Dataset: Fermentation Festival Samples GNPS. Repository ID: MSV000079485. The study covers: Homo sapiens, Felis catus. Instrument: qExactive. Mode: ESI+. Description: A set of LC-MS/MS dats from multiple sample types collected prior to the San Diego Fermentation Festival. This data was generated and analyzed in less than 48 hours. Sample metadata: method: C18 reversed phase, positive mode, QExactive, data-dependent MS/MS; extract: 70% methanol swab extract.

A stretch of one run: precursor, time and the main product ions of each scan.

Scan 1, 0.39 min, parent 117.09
large (40-100%): m/z 115.0544,117.0913
medium (10-40%): m/z 102.0679

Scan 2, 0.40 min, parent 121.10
large (40-100%): m/z 105.0701,121.1012
medium (10-40%): m/z 103.0545
small (0-10%): m/z 105.0449,119.0860

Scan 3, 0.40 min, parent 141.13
large (40-100%): m/z 123.0804,123.1168
medium (10-40%): m/z 141.1272
small (0-10%): m/z 113.0968

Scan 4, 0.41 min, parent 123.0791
large (40-100%): m/z 105.0338,123.0800
small (0-10%): m/z 108.0573

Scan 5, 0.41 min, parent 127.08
large (40-100%): m/z 109.1014
medium (10-40%): m/z 109.0649
small (0-10%): m/z 109.0288

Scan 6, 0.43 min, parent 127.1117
large (40-100%): m/z 109.1014
medium (10-40%): m/z 109.0650,127.1118
small (0-10%): m/z 109.0285

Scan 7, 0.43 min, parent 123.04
large (40-100%): m/z 105.0337
small (0-10%): m/z 108.0575

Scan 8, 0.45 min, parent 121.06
large (40-100%): m/z 103.0548,105.0702
medium (10-40%): m/z 119.0859
small (0-10%): m/z 105.0450

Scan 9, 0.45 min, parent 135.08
large (40-100%): m/z 107.0857
medium (10-40%): m/z 107.0494,135.0804
small (0-10%): m/z 105.0702,109.0648,115.0545,117.0704,119.0856

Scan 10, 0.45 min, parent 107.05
large (40-100%): m/z 107.0493
medium (10-40%): m/z 105.0450,105.0701

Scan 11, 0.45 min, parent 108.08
large (40-100%): m/z 108.0813
medium (10-40%): m/z 108.0447,108.0520
small (0-10%): m/z 107.0491

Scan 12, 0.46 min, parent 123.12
large (40-100%): m/z 105.0337,123.1168

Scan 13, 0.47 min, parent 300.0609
large (40-100%): m/z 300.0618
medium (10-40%): m/z 286.0274
small (0-10%): m/z 203.2134,282.0517

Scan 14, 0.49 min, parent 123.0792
large (40-100%): m/z 105.0337,123.0799
small (0-10%): m/z 108.0576

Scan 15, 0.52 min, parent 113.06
large (40-100%): m/z 113.0599
small (0-10%): m/z 106.1281

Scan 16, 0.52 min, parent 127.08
large (40-100%): m/z 109.1014
medium (10-40%): m/z 109.0650
small (0-10%): m/z 123.9159,125.0513

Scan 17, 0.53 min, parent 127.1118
large (40-100%): m/z 109.1014
medium (10-40%): m/z 109.0651,127.1117
small (0-10%): m/z 109.0281,113.8521

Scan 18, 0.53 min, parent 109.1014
large (40-100%): m/z 109.1014
small (0-10%): m/z 107.0494,107.0858

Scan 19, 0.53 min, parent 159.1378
large (40-100%): m/z 128.9507,135.9452
medium (10-40%): m/z 107.9506,125.9610,146.9611,153.9557
small (0-10%): m/z 103.9432,105.9349,108.9584,112.9668,113.9638,114.9716,117.9350,117.9458,117.9595,130.9664,140.9617,141.0907

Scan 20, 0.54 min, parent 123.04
large (40-100%): m/z 105.0336,113.9637,117.9662
medium (10-40%): m/z 100.0244,105.0700,116.9662
small (0-10%): m/z 108.0578

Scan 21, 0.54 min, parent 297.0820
large (40-100%): m/z 281.0498,283.0299
medium (10-40%): m/z 244.8861,245.8858,256.0378,266.9989,274.0135
small (0-10%): m/z 103.0391,116.9652,122.9197,130.9864,149.0607,161.8546,181.0479,187.0067,200.0659,217.8895,218.0243,228.0372,233.0093,235.0439,273.8836,279.0306

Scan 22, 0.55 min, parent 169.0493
large (40-100%): m/z 141.0544,169.0493
medium (10-40%): m/z 109.0286,126.0311
small (0-10%): m/z 105.0701,107.0858,109.0650,111.0078,111.0442,123.0805,125.0596,133.0646,137.0232,151.0387,151.0751,154.0259

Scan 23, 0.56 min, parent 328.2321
large (40-100%): m/z 133.0859
medium (10-40%): m/z 177.1117,283.1759
small (0-10%): m/z 173.0957,195.1221,224.8990,310.9245

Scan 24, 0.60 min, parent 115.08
large (40-100%): m/z 115.0755,115.0947
medium (10-40%): m/z 114.9711
small (0-10%): m/z 114.9654,115.0393,115.0542,115.1229

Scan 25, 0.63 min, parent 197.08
large (40-100%): m/z 151.0388,179.0698
medium (10-40%): m/z 109.0649,125.0598,137.0595,137.0960,151.0752,179.1057,197.0796
small (0-10%): m/z 105.0700,107.0492,107.0857,109.1016,110.0363,111.0440,111.0805,116.9662,119.0857,121.0643,123.0442,123.0803,133.0658,133.1008,134.0965,135.0806,139.0385,139.0750,151.1116,153.0908,154.1228,155.0707,161.0959,165.0542,169.0858,179.0340,182.0569

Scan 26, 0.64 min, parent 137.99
large (40-100%): m/z 114.9710,137.9867
small (0-10%): m/z 110.0603,110.0684,116.9670,120.0442

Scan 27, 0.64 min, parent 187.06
large (40-100%): m/z 127.0390,155.0337
medium (10-40%): m/z 123.0805,141.0545
small (0-10%): m/z 105.0701,105.9349,109.0287,109.1014,111.0443,112.0156,116.9518,117.9594,118.9675,119.9752,127.0752,128.9508,141.0908,151.0751,163.9401,169.0496,169.0861,181.9512,187.0598

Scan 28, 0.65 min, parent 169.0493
large (40-100%): m/z 141.0545,169.0493
medium (10-40%): m/z 109.0286,126.0312
small (0-10%): m/z 107.0857,109.0650,111.0080,111.0441,123.0804,125.0596,151.0752,154.0259

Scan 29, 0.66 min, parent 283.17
large (40-100%): m/z 133.0859,265.1406
small (0-10%): m/z 165.0907,177.1122,205.1221,225.1096,247.1323,255.0311

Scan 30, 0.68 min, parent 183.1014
large (40-100%): m/z 113.9639,123.0805,125.0598,137.0960,165.0909,183.1014
medium (10-40%): m/z 109.1015,119.0856,123.0442,127.0753,133.0284,141.0909,141.9585,147.0803,155.1064
small (0-10%): m/z 101.0600,105.0335,105.0700,107.0494,107.0857,109.0651,113.0598,131.9743,137.0599,140.0467,141.9769,155.0703,159.9688,165.0546

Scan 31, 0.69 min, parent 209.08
large (40-100%): m/z 209.0783
medium (10-40%): m/z 109.0652,109.1016,121.0647,123.0806,125.0596,145.1007,149.0959,151.0751,151.1115,178.0621,191.1062,194.0579,203.9382
small (0-10%): m/z 105.0701,107.0857,111.0807,116.9664,119.0856,121.1012,131.0856,133.1009,135.0801,135.1165,149.0594,149.1324,151.0384,153.0912,163.0581,163.0746,163.1113,167.1069,173.1326,181.0853,185.9276,191.0692

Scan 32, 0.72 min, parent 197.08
large (40-100%): m/z 151.0388,179.0700
medium (10-40%): m/z 125.0598,137.0957,151.0748,179.1057,197.0799
small (0-10%): m/z 105.0700,107.0495,107.0858,109.0285,109.0649,109.1013,111.0440,111.0808,116.9664,119.0857,121.0649,123.0804,127.0755,133.0645,133.1014,134.0965,135.0804,137.0233,137.0597,139.0754,141.0544,149.0599,151.1118,153.0908,154.1226,161.0962,168.9971,169.0489,182.0566

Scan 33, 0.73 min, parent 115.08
large (40-100%): m/z 115.0756,115.0948
medium (10-40%): m/z 114.9713
small (0-10%): m/z 115.0392,115.0540,115.1229

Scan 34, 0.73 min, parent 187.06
large (40-100%): m/z 155.0337
medium (10-40%): m/z 123.0805,127.0390,141.0545
small (0-10%): m/z 105.0700,105.9351,109.0287,112.0159,127.0753,141.0908,151.0751,163.9398,169.0497,169.0859,187.0602

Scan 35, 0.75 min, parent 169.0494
large (40-100%): m/z 141.0545,169.0493
medium (10-40%): m/z 109.0287,126.0312
small (0-10%): m/z 107.0858,109.0651,111.0078,111.0443,123.0805,125.0596,137.0230,141.0909,151.0752,154.0258

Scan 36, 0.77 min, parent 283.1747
large (40-100%): m/z 133.0858
medium (10-40%): m/z 177.1119,265.1404
small (0-10%): m/z 167.0698,195.1223,205.1224,207.1004,225.1091,239.1487,247.1323,255.0319,265.0173

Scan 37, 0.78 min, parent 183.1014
large (40-100%): m/z 123.0805,125.0597,137.0960,165.0909,183.1013
medium (10-40%): m/z 109.1015,113.9638,119.0857,123.0442,127.0754,141.0908,141.9586,147.0802,155.1065
small (0-10%): m/z 101.0600,105.0337,105.0701,109.0649,113.0600,121.1014,129.0701,131.9743,140.0467,141.9777,155.0708,159.9690

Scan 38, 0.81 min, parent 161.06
large (40-100%): m/z 137.9867
medium (10-40%): m/z 114.9712,139.0514
small (0-10%): m/z 104.0308,105.0702,113.0359,113.9640,117.0388,117.0698,126.0438,129.0381,133.0649,143.0698,148.0569

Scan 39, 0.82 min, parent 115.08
large (40-100%): m/z 115.0756,115.0949
medium (10-40%): m/z 114.9715,115.1228
small (0-10%): m/z 115.0545,115.1305

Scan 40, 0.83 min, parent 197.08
large (40-100%): m/z 151.0389,179.0701
medium (10-40%): m/z 125.0597,137.0960,151.0751,179.1062,197.0797
small (0-10%): m/z 105.0704,107.0493,107.0859,109.0652,109.1015,110.0362,111.0442,111.0805,116.9662,119.0495,119.0857,121.0649,123.0806,123.1173,127.0754,133.1012,137.0600,139.0750,141.0546,143.0857,149.0595,151.1119,153.0914,154.1230,155.0696,161.0961,169.1221,182.0571
